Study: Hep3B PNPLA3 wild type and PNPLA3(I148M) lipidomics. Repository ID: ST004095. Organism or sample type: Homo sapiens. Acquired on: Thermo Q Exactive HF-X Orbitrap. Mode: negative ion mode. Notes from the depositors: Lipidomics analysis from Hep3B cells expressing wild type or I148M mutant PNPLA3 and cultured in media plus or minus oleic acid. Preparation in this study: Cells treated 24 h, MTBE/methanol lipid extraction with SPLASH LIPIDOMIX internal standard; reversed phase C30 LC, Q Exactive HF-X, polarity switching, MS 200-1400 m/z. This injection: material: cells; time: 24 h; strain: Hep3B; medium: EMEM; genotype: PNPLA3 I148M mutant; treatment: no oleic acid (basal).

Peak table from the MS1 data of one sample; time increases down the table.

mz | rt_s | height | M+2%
220.0717 | 50 | 2.9e5 | -
247.1068 | 50 | 1.7e5 | -
219.0754 | 50 | 1.7e5 | -
214.5338 | 50 | 1.3e5 | -
267.0734 | 50 | 4.7e4 | -
219.0513 | 51 | 2.9e5 | -
218.0548 | 51 | 1.5e5 | -
271.0830 | 51 | 5.9e4 | -
302.8294 | 51 | 4.7e4 | -
353.0492 | 51 | 3.7e4 | -
228.9632 | 51 | 3.6e4 | -
225.8969 | 51 | 3.5e4 | -
296.8902 | 51 | 9.4e4 | -
214.9677 | 51 | 6.5e4 | -
210.9770 | 51 | 5.8e4 | -
298.8872 | 51 | 5.0e4 | -
254.9161 | 51 | 4.2e4 | -
207.0116 | 51 | 3.9e4 | -
238.9313 | 52 | 2.9e5 | -
306.9190 | 52 | 2.7e5 | -
242.0797 | 52 | 2.2e5 | -
214.0482 | 52 | 2.1e5 | -
452.9226 | 52 | 2.0e5 | -
202.9284 | 52 | 1.8e5 | -
442.8938 | 52 | 9.6e4 | -
310.9309 | 52 | 8.4e4 | -
578.8689 | 52 | 8.3e4 | -
264.9343 | 52 | 8.0e4 | -
510.8814 | 52 | 7.2e4 | -
332.9219 | 52 | 6.3e4 | -
362.9410 | 52 | 4.6e4 | -
400.9093 | 52 | 3.9e4 | -
282.0360 | 52 | 3.4e4 | -
328.9794 | 53 | 1.7e5 | -
226.9656 | 53 | 1.5e5 | -
520.9099 | 53 | 1.2e5 | -
588.8977 | 53 | 1.1e5 | -
294.9532 | 53 | 5.6e4 | -
656.8851 | 53 | 5.5e4 | -
646.8560 | 53 | 4.9e4 | -
298.9430 | 53 | 4.3e4 | -
724.8733 | 53 | 3.7e4 | -
203.0821 | 53 | 3.5e4 | -
248.9020 | 54 | 1.8e5 | 11
218.1030 | 54 | 4.8e4 | -
249.0225 | 54 | 3.5e4 | -
242.9433 | 55 | 1.7e5 | -
259.0975 | 55 | 1.0e5 | -
251.0957 | 55 | 7.5e4 | -
365.1395 | 55 | 4.5e4 | -
243.0693 | 55 | 3.7e4 | -
227.0921 | 55 | 3.6e4 | -
221.9816 | 56 | 2.0e5 | -
263.0384 | 56 | 5.3e4 | -
238.0717 | 56 | 3.8e4 | -
229.0867 | 56 | 3.6e4 | -
227.0710 | 57 | 2.6e5 | -
351.1239 | 57 | 8.3e4 | -
335.1290 | 57 | 5.9e4 | -
447.1342 | 58 | 2.0e5 | -
517.2020 | 58 | 1.5e5 | -
623.2439 | 58 | 1.1e5 | 11
429.0799 | 58 | 1.0e5 | -
922.4813 | 58 | 8.6e4 | -
222.8778 | 58 | 6.6e4 | -
729.2863 | 58 | 5.6e4 | -
219.8782 | 58 | 4.4e4 | -
257.0819 | 58 | 3.4e4 | -
242.1759 | 59 | 1.9e5 | -
211.0971 | 59 | 8.6e4 | -
333.1131 | 59 | 7.9e4 | -
220.8771 | 59 | 4.5e4 | -
441.1707 | 59 | 3.4e4 | -
446.9056 | 60 | 3.6e4 | -
268.9858 | 60 | 3.5e4 | -
582.8803 | 60 | 3.4e4 | -
285.0769 | 61 | 1.5e5 | -
266.9888 | 61 | 9.8e4 | -
491.1924 | 61 | 9.7e4 | -
295.1550 | 62 | 1.0e5 | -
445.1867 | 62 | 4.0e4 | -
255.0662 | 62 | 3.7e4 | -
514.8929 | 62 | 3.5e4 | -
419.1113 | 64 | 1.1e5 | -
525.1529 | 64 | 8.8e4 | -
433.1405 | 65 | 4.9e4 | -
423.1637 | 67 | 9.1e4 | -
221.1544 | 67 | 5.1e4 | -
401.1792 | 67 | 3.8e4 | -
309.1539 | 68 | 4.6e4 | 18
212.8814 | 68 | 4.4e4 | -
236.1052 | 69 | 7.1e4 | -
307.1585 | 69 | 3.5e4 | -
308.1504 | 70 | 3.6e4 | -
431.1839 | 70 | 3.6e4 | -
235.1701 | 71 | 3.8e4 | -
242.0820 | 72 | 1.2e5 | -
387.1562 | 72 | 4.7e4 | -
236.1416 | 72 | 3.5e4 | -
387.2865 | 74 | 1.5e5 | -
